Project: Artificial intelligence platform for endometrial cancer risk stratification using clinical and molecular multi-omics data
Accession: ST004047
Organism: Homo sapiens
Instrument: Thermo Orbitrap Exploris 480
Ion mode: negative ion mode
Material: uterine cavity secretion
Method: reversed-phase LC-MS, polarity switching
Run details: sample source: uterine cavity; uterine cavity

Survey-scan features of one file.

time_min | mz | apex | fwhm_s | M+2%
10.78 | 191.020 | 4.1e6 | 5 | -
10.78 | 302.052 | 3.5e6 | 4 | -
10.78 | 320.062 | 3.2e6 | 4 | -
10.78 | 348.001 | 2.2e6 | 5 | -
10.78 | 291.083 | 2.2e6 | 3 | -
10.78 | 522.284 | 1.7e6 | 7 | -
10.78 | 240.051 | 1.7e6 | 3 | -
10.78 | 489.055 | 1.5e6 | 3 | -
10.78 | 568.606 | 1.2e6 | 3 | -
10.78 | 241.072 | 1.1e6 | 3 | -
10.78 | 513.066 | 1.1e6 | 4 | -
10.78 | 336.377 | 9.2e5 | 3 | -
10.78 | 111.009 | 7.4e5 | 5 | -
10.78 | 497.168 | 7.3e5 | 6 | -
10.78 | 332.174 | 6.2e5 | 4 | -
10.78 | 110.025 | 5.5e5 | 4 | -
10.78 | 498.060 | 5.4e5 | 3 | -
10.78 | 512.574 | 5.2e5 | 3 | -
10.78 | 346.056 | 5.2e5 | 13 | -
10.78 | 111.020 | 4.8e5 | 3 | -
10.78 | 467.067 | 4.7e5 | 3 | -
10.78 | 325.701 | 4.5e5 | 3 | -
10.78 | 374.459 | 4.4e5 | 3 | -
10.79 | 402.995 | 4.5e6 | 4 | -
10.79 | 377.034 | 1.5e6 | 3 | -
10.79 | 342.044 | 1.5e6 | 4 | -
10.79 | 403.556 | 9.7e5 | 4 | -
10.79 | 344.006 | 9.7e5 | 4 | -
10.79 | 349.251 | 8.5e5 | 4 | -
10.79 | 128.035 | 7.3e5 | 5 | -
10.79 | 497.072 | 6.8e5 | 5 | -
10.79 | 289.010 | 6.4e5 | 3 | -
10.79 | 113.024 | 6.3e5 | 4 | -
10.79 | 321.220 | 6.3e5 | 7 | -
10.79 | 323.030 | 4.8e5 | 3 | -
10.79 | 216.051 | 4.4e5 | 4 | -
10.79 | 181.938 | 4.3e5 | 3 | -
10.79 | 175.025 | 4.3e5 | 3 | -
10.80 | 78.959 | 2.2e6 | 9 | -
10.80 | 601.009 | 1.2e6 | 4 | -
10.80 | 325.520 | 9.8e5 | 4 | -
10.80 | 300.001 | 8.7e5 | 4 | -
10.81 | 527.971 | 2.5e6 | 6 | -
10.81 | 112.986 | 2.0e6 | 32 | -
10.81 | 297.244 | 9.9e5 | 7 | -
10.81 | 98.956 | 8.7e5 | 6 | -
10.81 | 254.917 | 8.4e5 | 3 | -
10.81 | 327.233 | 8.0e5 | 5 | -
10.81 | 622.991 | 7.5e5 | 3 | -
10.81 | 269.212 | 6.8e5 | 6 | -
10.81 | 271.228 | 6.1e5 | 7 | -
10.81 | 546.282 | 6.1e5 | 6 | -
10.81 | 802.560 | 5.4e5 | 5 | -
10.81 | 544.267 | 5.2e5 | 6 | -
10.81 | 299.259 | 5.1e5 | 5 | -
10.82 | 303.233 | 3.4e6 | 5 | -
10.82 | 816.576 | 1.8e6 | 5 | 29
10.82 | 186.929 | 1.5e6 | 4 | -
10.82 | 549.953 | 1.2e6 | 7 | -
10.82 | 742.539 | 1.0e6 | 5 | -
10.82 | 478.294 | 7.4e5 | 5 | -
10.82 | 158.939 | 6.1e5 | 7 | -
10.82 | 337.236 | 5.7e5 | 5 | -
10.82 | 365.268 | 5.4e5 | 5 | -
10.82 | 204.904 | 5.3e5 | 11 | -
10.82 | 305.249 | 4.9e5 | 5 | -
10.82 | 276.992 | 4.9e5 | 4 | -
10.82 | 464.315 | 4.4e5 | 7 | -
10.83 | 200.945 | 2.5e6 | 8 | -
10.83 | 480.310 | 2.2e6 | 7 | -
10.83 | 268.933 | 1.1e6 | 4 | -
10.83 | 129.976 | 9.0e5 | 10 | -
10.83 | 582.378 | 7.1e5 | 6 | -
10.83 | 508.341 | 6.6e5 | 6 | -
10.83 | 358.995 | 5.7e5 | 7 | -
10.83 | 164.889 | 5.5e5 | 5 | -
10.83 | 350.935 | 4.8e5 | 4 | -
10.84 | 282.948 | 1.4e6 | 7 | -
10.84 | 498.930 | 6.4e5 | 3 | -
10.84 | 448.005 | 6.2e5 | 11 | -
10.86 | 554.347 | 1.5e6 | 5 | -
10.86 | 291.007 | 1.1e6 | 15 | -
10.86 | 332.996 | 7.1e5 | 8 | -
10.87 | 101.061 | 1.7e6 | 21 | -
10.87 | 295.228 | 9.1e5 | 6 | -
10.87 | 311.223 | 8.6e5 | 3 | -
10.87 | 313.239 | 6.1e5 | 6 | -
10.87 | 309.207 | 5.3e5 | 5 | -
10.88 | 88.988 | 6.2e5 | 11 | -
10.89 | 356.979 | 4.7e5 | 8 | -
10.90 | 347.012 | 9.3e5 | 9 | -
10.90 | 455.014 | 5.3e5 | 18 | -
10.91 | 134.047 | 7.8e5 | 15 | -
10.91 | 73.030 | 6.2e5 | 28 | -
10.91 | 274.976 | 5.7e5 | 8 | -
10.91 | 141.053 | 4.7e5 | 10 | -
10.92 | 96.970 | 1.6e6 | 7 | -
10.92 | 373.011 | 1.1e6 | 19 | -
10.93 | 143.021 | 4.3e5 | 20 | -
10.96 | 96.970 | 2.1e6 | 6 | -
10.96 | 78.959 | 1.6e6 | 9 | -
10.96 | 116.972 | 1.1e6 | 3 | -
10.96 | 115.076 | 7.8e5 | 5 | -
10.96 | 282.958 | 5.5e5 | 9 | -
10.96 | 92.928 | 5.0e5 | 3 | -
10.97 | 156.991 | 5.4e5 | 23 | -
10.98 | 283.029 | 2.5e6 | 13 | 15
10.98 | 187.010 | 1.3e6 | 8 | 18
10.98 | 365.032 | 1.1e6 | 13 | 11
10.98 | 161.011 | 6.1e5 | 8 | 17
10.98 | 447.035 | 6.0e5 | 14 | 15
11.00 | 359.015 | 1.9e6 | 11 | 17
11.00 | 340.994 | 1.1e6 | 13 | -
11.00 | 545.015 | 8.2e5 | 19 | -
11.00 | 441.018 | 4.6e5 | 12 | -
11.01 | 381.009 | 4.1e6 | 21 | -
11.01 | 116.929 | 2.6e6 | 30 | -
11.01 | 463.012 | 2.5e6 | 21 | 3
11.01 | 220.996 | 2.1e6 | 14 | -
11.01 | 284.990 | 1.2e6 | 9 | -
11.01 | 231.978 | 1.2e6 | 8 | -
11.01 | 538.999 | 1.0e6 | 13 | -
11.01 | 366.993 | 8.2e5 | 12 | -
11.01 | 360.976 | 7.9e5 | 7 | -
11.01 | 334.977 | 6.7e5 | 11 | -
11.01 | 176.988 | 5.9e5 | 13 | -
11.01 | 621.001 | 5.6e5 | 12 | -
11.01 | 87.045 | 5.1e5 | 34 | -
11.02 | 456.996 | 1.5e6 | 13 | -
11.02 | 316.979 | 4.8e5 | 9 | -
11.03 | 236.971 | 2.0e6 | 11 | 16
11.03 | 235.973 | 2.0e6 | 9 | 7
11.03 | 448.996 | 8.8e5 | 12 | -
11.03 | 143.991 | 6.8e5 | 24 | -
11.04 | 382.013 | 4.6e5 | 21 | -
11.07 | 74.025 | 3.0e6 | 27 | -
11.16 | 103.040 | 7.2e5 | 31 | -
11.18 | 89.024 | 2.7e6 | 3 | -
11.18 | 134.047 | 4.9e5 | 50 | -
11.25 | 115.921 | 6.9e5 | 24 | -
11.31 | 103.040 | 7.6e5 | 7 | -
11.34 | 74.025 | 2.5e6 | 13 | -
11.37 | 96.970 | 1.3e6 | 3 | -
11.38 | 78.959 | 8.9e5 | 7 | -
11.41 | 89.024 | 3.1e6 | 17 | -
11.41 | 103.040 | 7.2e5 | 5 | -
11.47 | 78.959 | 9.1e5 | 3 | -
11.48 | 96.970 | 1.4e6 | 9 | -
11.53 | 89.024 | 3.2e6 | 8 | -
11.53 | 78.959 | 9.6e5 | 10 | -
11.58 | 96.970 | 1.4e6 | 13 | -
11.66 | 101.061 | 7.3e5 | 13 | -
11.67 | 89.024 | 3.5e6 | 11 | -
11.73 | 96.960 | 1.5e6 | 7 | -
11.84 | 89.024 | 3.4e6 | 9 | -
11.84 | 101.061 | 6.2e5 | 6 | -
